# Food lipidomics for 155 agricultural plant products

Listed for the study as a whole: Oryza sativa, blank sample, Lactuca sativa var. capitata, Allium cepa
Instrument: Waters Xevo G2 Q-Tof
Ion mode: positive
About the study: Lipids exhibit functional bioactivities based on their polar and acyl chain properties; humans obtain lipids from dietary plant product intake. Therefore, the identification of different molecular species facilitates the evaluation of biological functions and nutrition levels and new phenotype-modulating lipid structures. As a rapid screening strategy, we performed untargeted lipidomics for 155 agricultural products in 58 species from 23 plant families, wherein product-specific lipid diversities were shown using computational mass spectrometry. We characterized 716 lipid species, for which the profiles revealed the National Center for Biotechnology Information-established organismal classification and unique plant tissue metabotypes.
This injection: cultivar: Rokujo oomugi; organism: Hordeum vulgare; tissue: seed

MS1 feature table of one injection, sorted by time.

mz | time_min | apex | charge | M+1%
179.108 | 1.05 | 1.1e3 | - | -
253.139 | 1.05 | 9.3e2 | - | -
181.122 | 1.05 | 5.9e2 | - | -
228.200 | 1.05 | 1.7e3 | 1 | 25
211.097 | 1.05 | 1.2e3 | - | -
190.961 | 1.05 | 1.1e3 | - | -
262.163 | 1.05 | 1.1e3 | - | -
277.218 | 1.05 | 7.9e2 | - | -
229.108 | 1.05 | 7.4e2 | - | -
318.188 | 1.05 | 7.2e2 | - | -
246.167 | 1.05 | 7.2e2 | - | -
298.242 | 1.06 | 9.8e2 | - | -
227.203 | 1.06 | 8.7e2 | - | -
269.172 | 1.06 | 8.4e2 | - | -
255.121 | 1.06 | 6.5e2 | - | -
302.196 | 1.06 | 6.1e2 | - | -
205.088 | 1.06 | 1.5e3 | - | -
225.113 | 1.06 | 1.1e3 | - | -
257.212 | 1.06 | 6.9e2 | - | -
218.140 | 1.06 | 5.7e2 | - | -
155.108 | 1.07 | 1.4e3 | - | -
255.198 | 1.07 | 1.0e3 | - | -
121.103 | 1.07 | 7.2e2 | - | -
229.145 | 1.07 | 1.5e3 | - | -
193.126 | 1.07 | 6.2e2 | - | -
211.131 | 1.07 | 1.9e3 | - | -
260.146 | 1.07 | 1.4e3 | - | -
255.160 | 1.07 | 1.3e3 | - | -
213.113 | 1.07 | 1.3e3 | - | -
201.114 | 1.07 | 1.1e3 | - | -
251.189 | 1.07 | 1.0e3 | - | -
239.128 | 1.07 | 8.6e2 | - | -
235.129 | 1.07 | 8.3e2 | - | -
225.149 | 1.07 | 7.5e2 | - | -
181.088 | 1.07 | 7.4e2 | - | -
244.158 | 1.08 | 1.3e3 | - | -
225.187 | 1.08 | 1.1e3 | - | -
309.174 | 1.08 | 9.7e2 | - | -
243.121 | 1.08 | 8.7e2 | - | -
165.093 | 1.08 | 6.6e2 | - | -
209.115 | 1.08 | 7.7e2 | - | -
311.295 | 1.09 | 6.0e2 | - | -
267.117 | 1.09 | 6.4e2 | - | -
322.268 | 1.10 | 1.1e3 | - | -
391.288 | 1.10 | 7.8e2 | - | -
245.141 | 1.10 | 7.7e2 | - | -
237.150 | 1.10 | 5.9e2 | - | -
171.102 | 1.10 | 1.2e3 | - | -
285.171 | 1.10 | 9.5e2 | - | -
244.161 | 1.10 | 5.8e2 | - | -
218.131 | 1.10 | 5.7e2 | - | -
151.102 | 1.10 | 1.2e3 | - | -
201.112 | 1.10 | 9.3e2 | - | -
223.137 | 1.10 | 8.2e2 | - | -
185.084 | 1.11 | 1.0e3 | - | -
239.202 | 1.11 | 9.8e2 | - | -
246.171 | 1.11 | 9.2e2 | - | -
215.126 | 1.11 | 6.7e2 | - | -
195.103 | 1.11 | 6.4e2 | - | -
197.119 | 1.12 | 1.3e3 | - | -
165.085 | 1.12 | 8.9e2 | - | -
283.151 | 1.12 | 6.6e2 | - | -
261.223 | 1.13 | 1.2e3 | 1 | 20
227.202 | 1.13 | 8.8e2 | - | -
293.176 | 1.13 | 8.6e2 | - | -
169.121 | 1.13 | 7.6e2 | - | -
234.133 | 1.13 | 6.0e2 | - | -
155.106 | 1.14 | 1.6e3 | - | -
199.098 | 1.15 | 1.1e3 | - | -
246.136 | 1.15 | 8.7e2 | - | -
370.291 | 1.15 | 7.9e2 | - | -
302.202 | 1.15 | 7.2e2 | - | -
255.124 | 1.15 | 6.6e2 | - | -
304.177 | 1.15 | 6.5e2 | - | -
269.141 | 1.15 | 6.2e2 | - | -
272.183 | 1.15 | 5.9e2 | - | -
262.166 | 1.15 | 1.0e3 | - | -
302.194 | 1.15 | 6.3e2 | - | -
261.219 | 1.16 | 1.1e3 | - | -
391.275 | 1.16 | 9.5e2 | - | -
351.256 | 1.16 | 9.3e2 | - | -
253.180 | 1.16 | 7.6e2 | - | -
243.124 | 1.16 | 6.2e2 | - | -
190.959 | 1.18 | 1.3e3 | - | -
139.047 | 1.18 | 1.0e3 | - | -
239.162 | 1.18 | 9.7e2 | - | -
171.106 | 1.18 | 8.2e2 | - | -
409.232 | 1.19 | 1.7e3 | - | -
377.287 | 1.19 | 9.2e2 | - | -
280.163 | 1.19 | 8.9e2 | - | -
255.226 | 1.19 | 8.4e2 | - | -
402.325 | 1.19 | 8.3e2 | - | -
213.110 | 1.19 | 7.5e2 | - | -
388.306 | 1.19 | 7.2e2 | - | -
253.134 | 1.19 | 6.8e2 | - | -
251.163 | 1.21 | 1.2e3 | - | -
211.096 | 1.21 | 9.7e2 | - | -
261.223 | 1.21 | 9.7e2 | - | -
195.120 | 1.21 | 6.7e2 | - | -
179.111 | 1.21 | 6.0e2 | - | -
251.189 | 1.22 | 1.0e3 | - | -
317.209 | 1.22 | 9.8e2 | - | -
318.193 | 1.22 | 9.6e2 | - | -
187.099 | 1.22 | 7.3e2 | - | -
139.077 | 1.22 | 7.2e2 | - | -
269.176 | 1.22 | 7.1e2 | - | -
130.160 | 1.22 | 6.9e2 | - | -
213.117 | 1.23 | 1.1e3 | - | -
253.145 | 1.23 | 9.0e2 | - | -
141.090 | 1.23 | 6.7e2 | - | -
257.178 | 1.23 | 6.2e2 | - | -
229.143 | 1.24 | 1.3e3 | - | -
171.150 | 1.24 | 1.2e3 | - | -
246.173 | 1.24 | 9.8e2 | - | -
193.124 | 1.24 | 8.0e2 | - | -
251.130 | 1.24 | 6.4e2 | - | -
125.097 | 1.24 | 5.9e2 | - | -
319.223 | 1.25 | 1.9e3 | - | -
195.141 | 1.25 | 9.6e2 | - | -
225.111 | 1.25 | 9.2e2 | - | -
165.092 | 1.25 | 5.9e2 | - | -
227.160 | 1.25 | 5.9e2 | - | -
317.292 | 1.26 | 1.5e3 | - | -
311.294 | 1.26 | 8.8e2 | - | -
239.129 | 1.26 | 1.2e3 | - | -
209.118 | 1.26 | 1.1e3 | - | -
234.137 | 1.26 | 1.0e3 | - | -
139.051 | 1.26 | 9.8e2 | - | -
257.136 | 1.26 | 7.3e2 | - | -
237.183 | 1.26 | 6.8e2 | - | -
239.168 | 1.26 | 5.8e2 | - | -
251.185 | 1.27 | 1.2e3 | - | -
227.204 | 1.27 | 9.3e2 | - | -
244.155 | 1.27 | 6.7e2 | - | -
293.205 | 1.27 | 6.3e2 | - | -
193.120 | 1.27 | 7.6e2 | - | -
199.172 | 1.27 | 7.5e2 | - | -
468.309 | 1.27 | 1.1e3 | - | -
311.186 | 1.27 | 8.9e2 | - | -
197.153 | 1.27 | 6.5e2 | - | -
288.184 | 1.28 | 1.2e3 | - | -
271.193 | 1.28 | 8.4e2 | - | -
243.124 | 1.28 | 7.6e2 | - | -
391.281 | 1.28 | 7.5e2 | - | -
185.118 | 1.28 | 1.1e3 | - | -
274.167 | 1.28 | 9.0e2 | - | -
287.150 | 1.28 | 8.5e2 | - | -
213.114 | 1.29 | 1.3e3 | - | -
271.157 | 1.29 | 1.1e3 | - | -
215.129 | 1.29 | 9.4e2 | - | -
269.140 | 1.29 | 7.5e2 | - | -
195.125 | 1.29 | 7.4e2 | - | -
149.135 | 1.29 | 7.0e2 | - | -
195.139 | 1.29 | 1.1e3 | - | -
225.150 | 1.29 | 6.6e2 | - | -
255.159 | 1.30 | 1.2e3 | - | -
244.157 | 1.30 | 1.1e3 | - | -
267.145 | 1.30 | 1.0e3 | - | -
285.165 | 1.30 | 9.8e2 | - | -
223.134 | 1.30 | 7.5e2 | - | -
272.150 | 1.30 | 6.5e2 | - | -
302.200 | 1.30 | 7.6e2 | - | -
253.183 | 1.30 | 7.4e2 | - | -
255.227 | 1.30 | 6.9e2 | - | -
251.126 | 1.31 | 8.2e2 | - | -
294.212 | 1.31 | 6.6e2 | - | -
265.221 | 1.31 | 6.0e2 | - | -
295.189 | 1.31 | 8.1e2 | - | -
246.169 | 1.31 | 8.0e2 | - | -
169.125 | 1.31 | 6.5e2 | - | -
227.192 | 1.31 | 6.0e2 | - | -
157.088 | 1.32 | 1.3e3 | - | -
469.300 | 1.32 | 9.8e2 | - | -
201.110 | 1.32 | 9.0e2 | - | -
199.171 | 1.32 | 6.9e2 | - | -
267.120 | 1.32 | 6.3e2 | - | -
259.192 | 1.32 | 1.4e3 | - | -
190.957 | 1.32 | 1.2e3 | - | -
141.093 | 1.32 | 1.1e3 | - | -
213.150 | 1.32 | 1.1e3 | - | -
197.119 | 1.32 | 9.7e2 | - | -
121.102 | 1.32 | 9.2e2 | - | -
215.124 | 1.32 | 6.4e2 | - | -
299.280 | 1.33 | 2.0e3 | - | -
185.115 | 1.33 | 1.1e3 | - | -
299.255 | 1.33 | 9.2e2 | - | -
225.147 | 1.33 | 8.3e2 | - | -
155.068 | 1.33 | 6.2e2 | - | -
187.095 | 1.33 | 8.6e2 | - | -
137.096 | 1.34 | 1.2e3 | - | -
155.108 | 1.34 | 1.2e3 | - | -
281.252 | 1.34 | 7.0e2 | - | -
179.104 | 1.34 | 1.0e3 | - | -
280.161 | 1.34 | 1.9e3 | - | -
139.046 | 1.34 | 1.0e3 | - | -
304.178 | 1.34 | 6.2e2 | - | -
308.263 | 1.34 | 5.8e2 | - | -
150.028 | 1.34 | 5.8e2 | - | -
157.093 | 1.35 | 7.0e2 | - | -
280.166 | 1.36 | 1.1e3 | - | -
213.109 | 1.36 | 1.1e3 | - | -
269.179 | 1.36 | 8.7e2 | - | -
197.116 | 1.36 | 6.6e2 | - | -
311.291 | 1.37 | 1.1e3 | - | -
229.147 | 1.37 | 1.1e3 | - | -
201.112 | 1.37 | 8.2e2 | - | -
241.144 | 1.37 | 8.2e2 | - | -
269.138 | 1.37 | 7.8e2 | - | -
470.315 | 1.37 | 6.7e2 | - | -
251.189 | 1.38 | 1.1e3 | - | -
129.103 | 1.38 | 9.3e2 | - | -
195.135 | 1.38 | 9.2e2 | - | -
246.176 | 1.38 | 8.7e2 | - | -
199.097 | 1.38 | 6.9e2 | - | -
246.172 | 1.40 | 9.9e2 | - | -
169.122 | 1.40 | 9.4e2 | - | -
301.290 | 1.40 | 7.6e2 | - | -
391.287 | 1.40 | 7.5e2 | - | -
187.099 | 1.40 | 6.5e2 | - | -
244.159 | 1.41 | 1.1e3 | - | -
153.091 | 1.41 | 8.6e2 | - | -
157.084 | 1.41 | 8.5e2 | - | -
123.081 | 1.42 | 1.7e3 | - | -
260.146 | 1.42 | 1.2e3 | - | -
251.128 | 1.42 | 6.8e2 | - | -
245.137 | 1.42 | 6.7e2 | - | -
255.194 | 1.42 | 6.3e2 | - | -
171.139 | 1.42 | 6.0e2 | - | -
285.170 | 1.42 | 5.7e2 | - | -
267.142 | 1.43 | 1.1e3 | - | -
262.165 | 1.43 | 7.5e2 | - | -
125.097 | 1.43 | 6.2e2 | - | -
253.181 | 1.43 | 6.1e2 | - | -
199.169 | 1.43 | 1.0e3 | - | -
209.116 | 1.43 | 8.5e2 | - | -
283.155 | 1.43 | 7.7e2 | - | -
247.228 | 1.43 | 7.5e2 | - | -
311.186 | 1.43 | 7.1e2 | - | -
217.108 | 1.43 | 6.9e2 | - | -
137.097 | 1.43 | 6.4e2 | - | -
151.149 | 1.43 | 6.4e2 | - | -
271.188 | 1.43 | 6.0e2 | - | -
146.981 | 1.43 | 1.0e3 | - | -
237.150 | 1.43 | 8.0e2 | - | -
225.190 | 1.43 | 6.2e2 | - | -
476.275 | 1.43 | 6.0e2 | - | -
165.093 | 1.43 | 6.0e2 | - | -
190.956 | 1.44 | 1.5e3 | - | -
197.119 | 1.44 | 9.8e2 | - | -
223.135 | 1.44 | 7.4e2 | - | -
274.167 | 1.44 | 7.2e2 | - | -
237.146 | 1.44 | 6.8e2 | - | -
235.136 | 1.44 | 6.3e2 | - | -
195.103 | 1.44 | 9.5e2 | - | -
241.212 | 1.44 | 9.4e2 | - | -
253.142 | 1.44 | 9.4e2 | - | -
139.076 | 1.44 | 8.2e2 | - | -
267.230 | 1.44 | 7.0e2 | - | -
150.027 | 1.44 | 6.3e2 | - | -
269.248 | 1.45 | 1.7e3 | - | -
171.095 | 1.45 | 8.8e2 | - | -
185.082 | 1.45 | 7.6e2 | - | -
267.164 | 1.45 | 5.8e2 | - | -
317.208 | 1.46 | 1.4e3 | - | -
260.153 | 1.46 | 1.1e3 | - | -
255.163 | 1.46 | 1.1e3 | - | -
225.113 | 1.46 | 1.0e3 | - | -
199.174 | 1.46 | 6.8e2 | - | -
275.262 | 1.46 | 5.8e2 | - | -
318.217 | 1.46 | 5.7e2 | - | -
320.223 | 1.47 | 1.6e3 | - | -
171.151 | 1.47 | 7.6e2 | - | -
272.154 | 1.47 | 7.5e2 | - | -
267.235 | 1.47 | 6.2e2 | - | -
211.131 | 1.48 | 1.6e3 | - | -
335.198 | 1.48 | 1.5e3 | - | -
213.151 | 1.50 | 1.4e3 | - | -
195.141 | 1.50 | 1.3e3 | - | -
167.108 | 1.50 | 1.2e3 | - | -
209.155 | 1.50 | 9.2e2 | - | -
335.213 | 1.50 | 8.0e2 | - | -
271.225 | 1.50 | 6.7e2 | - | -
251.170 | 1.51 | 9.8e2 | - | -
245.143 | 1.51 | 9.7e2 | - | -
197.156 | 1.51 | 8.6e2 | - | -
317.220 | 1.51 | 6.8e2 | - | -
237.184 | 1.51 | 6.5e2 | - | -
179.145 | 1.51 | 5.9e2 | - | -
199.099 | 1.51 | 5.7e2 | - | -
296.225 | 1.53 | 1.9e3 | 1 | 21
115.077 | 1.53 | 9.0e2 | - | -
494.318 | 1.53 | 8.0e2 | - | -
255.160 | 1.55 | 1.5e3 | - | -
213.113 | 1.55 | 1.2e3 | - | -
157.088 | 1.55 | 1.0e3 | - | -
153.092 | 1.55 | 8.2e2 | - | -
209.147 | 1.55 | 7.6e2 | - | -
276.149 | 1.55 | 7.0e2 | - | -
170.129 | 1.56 | 1.7e3 | - | -
185.116 | 1.56 | 9.7e2 | - | -
209.122 | 1.56 | 7.6e2 | - | -
139.110 | 1.56 | 7.4e2 | - | -
253.221 | 1.56 | 7.4e2 | - | -
299.252 | 1.56 | 6.8e2 | - | -
273.174 | 1.56 | 6.3e2 | - | -
228.198 | 1.58 | 1.5e3 | - | -
227.203 | 1.58 | 1.1e3 | - | -
215.128 | 1.58 | 8.0e2 | - | -
283.150 | 1.58 | 7.5e2 | - | -
195.115 | 1.58 | 6.1e2 | - | -
119.086 | 1.58 | 5.9e2 | - | -
269.174 | 1.59 | 8.5e2 | - | -
251.131 | 1.59 | 6.6e2 | - | -
241.142 | 1.59 | 6.2e2 | - | -
179.107 | 1.60 | 1.1e3 | - | -
181.084 | 1.60 | 6.6e2 | - | -
211.169 | 1.60 | 6.2e2 | - | -
288.180 | 1.61 | 1.2e3 | - | -
123.117 | 1.61 | 7.6e2 | - | -
271.192 | 1.61 | 6.8e2 | - | -
302.199 | 1.61 | 6.2e2 | - | -
337.282 | 1.62 | 1.7e3 | - | -
255.125 | 1.62 | 7.3e2 | - | -
255.193 | 1.62 | 7.1e2 | - | -
157.091 | 1.62 | 6.4e2 | - | -
247.227 | 1.62 | 6.0e2 | - | -
137.097 | 1.62 | 6.0e2 | - | -
311.294 | 1.62 | 1.7e3 | - | -
532.337 | 1.62 | 1.1e3 | - | -
239.128 | 1.62 | 1.1e3 | - | -
201.113 | 1.62 | 1.1e3 | - | -
267.237 | 1.62 | 8.0e2 | - | -
338.280 | 1.62 | 7.2e2 | - | -
169.122 | 1.62 | 5.8e2 | - | -
431.258 | 1.63 | 1.7e3 | - | -
190.959 | 1.63 | 1.6e3 | - | -
267.155 | 1.63 | 1.0e3 | - | -
113.060 | 1.63 | 8.2e2 | - | -
318.195 | 1.63 | 7.8e2 | - | -
262.171 | 1.63 | 6.8e2 | - | -
230.141 | 1.63 | 6.0e2 | - | -
243.119 | 1.64 | 1.1e3 | - | -
239.131 | 1.64 | 1.0e3 | - | -
199.170 | 1.64 | 1.0e3 | - | -
171.103 | 1.64 | 9.6e2 | - | -
253.180 | 1.64 | 7.8e2 | - | -
241.144 | 1.64 | 7.3e2 | - | -
269.143 | 1.64 | 6.0e2 | - | -
482.397 | 1.64 | 5.8e2 | - | -
718.347 | 1.65 | 1.2e3 | - | -
187.097 | 1.65 | 6.6e2 | - | -
717.338 | 1.66 | 1.5e3 | - | -
197.115 | 1.66 | 1.2e3 | - | -
304.298 | 1.66 | 7.2e2 | - | -
403.234 | 1.66 | 7.2e2 | - | -
129.099 | 1.66 | 7.0e2 | - | -
558.303 | 1.68 | 1.9e3 | - | -
355.281 | 1.68 | 7.0e2 | - | -
185.079 | 1.71 | 6.9e2 | - | -
255.229 | 1.71 | 6.1e2 | - | -
269.248 | 1.73 | 1.6e3 | - | -
119.092 | 1.73 | 1.1e3 | - | -
139.078 | 1.73 | 7.6e2 | - | -
195.098 | 1.73 | 7.2e2 | - | -
243.123 | 1.73 | 5.8e2 | - | -
251.188 | 1.75 | 7.4e2 | - | -
241.215 | 1.75 | 6.7e2 | - | -
167.071 | 1.75 | 6.0e2 | - | -
171.150 | 1.78 | 1.0e3 | - | -
111.082 | 1.78 | 8.8e2 | - | -
614.479 | 1.78 | 7.3e2 | - | -
304.232 | 1.78 | 6.1e2 | - | -
253.144 | 1.79 | 5.9e2 | - | -
173.082 | 1.81 | 1.1e3 | - | -
213.117 | 1.81 | 9.6e2 | - | -
185.083 | 1.81 | 8.4e2 | - | -
199.175 | 1.81 | 6.2e2 | - | -
223.136 | 1.82 | 5.8e2 | - | -
271.158 | 1.83 | 1.0e3 | 1 | 30
239.127 | 1.83 | 9.2e2 | - | -
312.294 | 1.83 | 8.4e2 | - | -
275.259 | 1.83 | 7.1e2 | - | -
239.162 | 1.83 | 6.5e2 | - | -
199.168 | 1.83 | 9.3e2 | - | -
356.280 | 1.83 | 9.1e2 | - | -
197.119 | 1.83 | 6.6e2 | - | -
193.125 | 1.83 | 6.1e2 | - | -
205.087 | 1.84 | 1.6e3 | - | -
251.183 | 1.84 | 1.1e3 | - | -
171.104 | 1.84 | 1.0e3 | - | -
454.295 | 1.84 | 9.2e2 | - | -
253.138 | 1.84 | 8.1e2 | - | -
271.153 | 1.84 | 7.1e2 | - | -
293.179 | 1.84 | 5.7e2 | - | -
255.160 | 1.86 | 1.3e3 | - | -
556.296 | 1.86 | 8.0e2 | - | -
337.272 | 1.86 | 7.9e2 | - | -
262.163 | 1.86 | 6.1e2 | - | -
129.103 | 1.88 | 7.3e2 | - | -
137.094 | 1.88 | 7.0e2 | - | -
